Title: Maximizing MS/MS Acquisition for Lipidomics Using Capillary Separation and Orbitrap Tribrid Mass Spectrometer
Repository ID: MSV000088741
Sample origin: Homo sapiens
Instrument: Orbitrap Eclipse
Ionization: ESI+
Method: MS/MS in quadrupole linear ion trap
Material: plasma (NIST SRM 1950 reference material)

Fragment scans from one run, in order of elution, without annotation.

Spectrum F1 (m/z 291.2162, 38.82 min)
strong (>30%): 56.9550 104.9900 121.0751 273.3000
medium (5-30%): 59.0071 81.0800 83.0790 95.0790 109.0310 115.0530 133.0701 135.1290 146.9940 179.0990 196.9411 203.0590 212.8481 215.1800 235.0300 243.2281 245.2461 247.0841

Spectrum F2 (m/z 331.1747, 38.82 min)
strong (>30%): 98.9901
medium (5-30%): 54.9720 57.0190 72.9730 81.0970 108.8740 110.9800 149.0970 176.8741 229.1460 271.1060 313.2471
weak (<5%): 90.9250 101.0790 108.1230 120.9141 165.2021 200.9860 226.9750 245.1010 259.1750 275.0850

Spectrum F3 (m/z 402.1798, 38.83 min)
strong (>30%): 99.0810 148.9890 221.1270 222.0240 225.0010 225.9931 239.1350 240.1360 296.0440 300.1000
medium (5-30%): 73.0360 91.0060 100.0650 129.1091 149.9890 156.9831 166.9940 171.1051 228.1360 295.0720 299.0190 314.1121

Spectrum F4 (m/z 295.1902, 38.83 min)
strong (>30%): 225.0170
medium (5-30%): 56.9781 73.0250 91.0500 227.0290
weak (<5%): 221.1500 249.2230

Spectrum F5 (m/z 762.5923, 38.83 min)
strong (>30%): 184.0201
medium (5-30%): 185.0750 186.0430

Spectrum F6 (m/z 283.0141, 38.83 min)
strong (>30%): 88.0851 142.0721

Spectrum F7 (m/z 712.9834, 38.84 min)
strong (>30%): 353.7631 381.7671 423.7190 439.5220 507.9460 575.7781 588.9360 603.1140
medium (5-30%): 71.0750 282.1910 368.4550 396.7460 424.1090 438.4860 438.8320 465.9220 492.8351 506.8940 512.0260 539.8051 560.9750 561.9630

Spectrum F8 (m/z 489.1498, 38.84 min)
strong (>30%): 104.9781 123.0171 411.0981 418.7561 419.2381
medium (5-30%): 73.0680 73.9880 95.0701 102.0290 235.0281 255.1120 256.1051 303.2081 321.1411 328.1680 368.9500 377.1890 393.1290 400.8520 401.2160 448.2450 461.7920

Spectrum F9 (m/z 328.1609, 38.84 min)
strong (>30%): 221.0811 225.0390 238.9910
medium (5-30%): 57.0560 73.0331 85.0100 91.0440 94.9800 98.9290 153.0200 153.9730 230.1030 233.9100 250.9581 310.2070
weak (<5%): 54.9501 70.8931 148.9691 193.1590 242.2351 251.8540 310.9850

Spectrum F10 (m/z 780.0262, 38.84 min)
strong (>30%): 86.0350 184.0000 271.0531 388.7050 430.8140 514.8300 519.0110 583.0231 597.4380 609.8831 719.9670 721.5801
medium (5-30%): 146.9640 386.8111 446.1580 472.8660 487.9240 512.9060 515.7340 518.6100 546.9990 557.0311

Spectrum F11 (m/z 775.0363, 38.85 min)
strong (>30%): 314.3191 315.3151 383.7420 425.7751 467.8300 509.9311 541.8870 577.9581 605.0120 714.8420
medium (5-30%): 184.1011 355.7650 440.7520 466.7661 482.7761 483.2861 513.9280 525.8931 536.8881 563.0681 590.8380 591.2120

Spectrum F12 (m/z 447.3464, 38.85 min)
strong (>30%): 149.0500 362.0121
medium (5-30%): 56.9420 71.1021 72.9870 85.0660 86.0810 90.9730 98.9621 119.0481 123.1470 149.9521 166.9481 171.1251 343.9670 359.8510 360.3191 361.0461 413.2730
weak (<5%): 92.0660 100.0531 311.9341

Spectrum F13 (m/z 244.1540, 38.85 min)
strong (>30%): 54.9781 83.0810
medium (5-30%): 72.9050 111.9820 159.8980 187.9410 198.1120 216.0380 226.2780
weak (<5%): 56.9810 161.8661 170.0991 180.2281

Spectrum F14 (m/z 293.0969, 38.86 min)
strong (>30%): 101.0210 123.0110
medium (5-30%): 56.8970 149.0220 197.0390 233.0200 275.2140
weak (<5%): 58.9410 70.9750 95.0670 96.9311 109.0710 177.1110 187.0021 190.9250 195.1570 209.0381 237.2400

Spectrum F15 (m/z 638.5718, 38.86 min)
strong (>30%): 339.3450 603.5731
medium (5-30%): 265.2811 340.3281 431.1610 458.9040 469.3860 487.7681 498.8600 500.9571 513.8320 514.7241 526.2590 540.7441 582.2911
weak (<5%): 71.1010 247.1730 486.7020 525.2550 526.6060 581.2621 620.6411

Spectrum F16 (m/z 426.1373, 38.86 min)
strong (>30%): 101.0170 228.9620 270.9481 355.9990 383.7660
medium (5-30%): 70.9131 85.1151 98.9580 202.0630 225.9190 292.0390 321.2851 325.7600 348.9361 354.0070 354.9120 356.6601 357.8410 366.1760 369.1880 372.3571 408.7711

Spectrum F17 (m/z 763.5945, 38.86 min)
strong (>30%): 183.9921
medium (5-30%): 185.0910 185.7760 186.0870 746.2980
weak (<5%): 85.9920 187.1611 286.0920

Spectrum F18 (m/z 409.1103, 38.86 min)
strong (>30%): 123.0540 228.9920 271.0540 349.1060
medium (5-30%): 69.0540 71.0410 81.1041 83.0401 101.0440 109.0651 110.9880 135.0580 147.1070 195.1040 294.1550 305.3300 352.6561 354.8410 356.7240 362.8840 381.1310 391.3140

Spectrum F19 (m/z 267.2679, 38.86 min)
strong (>30%): 56.9030 109.0680
medium (5-30%): 54.9870 69.0861 70.9491 94.9990 97.0490 98.9780 101.0991 111.0600 119.1490 121.1001 148.9250 162.9721 165.0350 169.0941 179.0200 193.0110 211.1550 225.0670 248.8860 249.2841

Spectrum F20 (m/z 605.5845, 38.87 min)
strong (>30%): 299.2720 346.3340 347.3190 571.4860
medium (5-30%): 81.0380 83.0380 84.9970 95.0470 97.0440 108.9961 111.0840 121.1501 123.0800 134.9581 247.1700 265.0611 314.2900 346.9680 416.7730 440.8860 572.2751 588.7250

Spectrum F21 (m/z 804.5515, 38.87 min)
strong (>30%): 622.5270 746.5391
medium (5-30%): 86.0800 146.8610 184.0500 267.1130 313.2760 496.2270 552.3550 600.6510 621.3540 623.0990 746.1981
weak (<5%): 71.0170 121.0600 548.6340 551.1550 600.2010 608.7411 617.2590 621.6640 622.1520

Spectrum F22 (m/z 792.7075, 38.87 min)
strong (>30%): 184.0771
medium (5-30%): 81.0331 95.1150 495.4700 496.4090 497.4420 520.4870 521.4771 548.5400 549.5220 576.5341 577.4980
weak (<5%): 519.4580 522.4450 523.3521 547.5740

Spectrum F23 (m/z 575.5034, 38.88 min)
strong (>30%): 67.0411 68.9711 71.0480 81.0671 83.0360 85.1000 95.0591 97.1360 109.0960 123.0981 239.2340 263.2161
medium (5-30%): 78.9610 107.1430 111.1331 121.1260 135.0890 137.1091 147.1310 149.0710 150.9771 175.0880

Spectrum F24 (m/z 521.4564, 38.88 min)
strong (>30%): 56.9900 69.0681 71.0880 81.0041 83.0650 95.1041 97.0641 109.1110 121.0690 123.0841 135.1261 183.1500 211.2220 237.2041
medium (5-30%): 66.9920 111.1270 137.1830 149.1060 163.1060 184.1171 219.1560 265.2170

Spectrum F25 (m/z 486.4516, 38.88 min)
strong (>30%): 60.0010
medium (5-30%): 73.8870 88.0731 102.0100 152.8850 156.9140 175.1041 201.8640 202.2020 210.1750 268.1141 358.0470 358.3980 358.8730 374.3951 374.8180 402.4700 402.8220 412.3460 415.3091
weak (<5%): 111.0510 472.8020

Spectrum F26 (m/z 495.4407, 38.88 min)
strong (>30%): 95.0780 383.1151 439.2330
medium (5-30%): 56.9501 67.0430 69.0260 71.0530 81.0340 83.0571 85.0830 97.0230 109.0500 137.0740 183.1111 211.1830 239.2041 327.0941
weak (<5%): 165.0700 477.5011

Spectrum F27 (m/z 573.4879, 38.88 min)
strong (>30%): 67.0851 81.0581 83.0860 93.0150 95.0171 97.1060 109.0870 121.0981 123.1380 135.0961 237.1581 263.2331
medium (5-30%): 69.0380 107.1140 111.1090 133.0410 137.0991 149.1590 161.0520 163.1281 175.2120 219.2551

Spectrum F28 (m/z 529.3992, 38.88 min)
strong (>30%): 184.0461 185.0240 369.3330
medium (5-30%): 86.0390 102.1290 103.0950 103.8810 105.0910 233.1320 278.2110 512.3600
weak (<5%): 84.9810 109.0780 125.0371 127.0310 245.1770 309.2250 313.7370 425.1221 444.3161 495.3850 495.7680

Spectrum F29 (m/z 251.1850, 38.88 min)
strong (>30%): 57.0320 58.9500 196.0331 234.0020 235.0950
medium (5-30%): 94.9471 96.0500 99.0300 101.0670 120.0931 132.8530 140.0501 149.0420 150.0390 151.9650 178.0640 179.0771 191.0600 209.2360 209.9871 215.9761 224.1370

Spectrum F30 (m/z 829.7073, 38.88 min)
strong (>30%): 184.0500 646.6171
medium (5-30%): 109.0580 299.2640 301.0660 523.4970 550.3441 550.8170 563.5030 565.3020 570.4500 605.3100 646.1721 751.5530 770.5970
weak (<5%): 86.0580 285.2560 353.3040 551.4010 645.8561 762.8121 811.6570
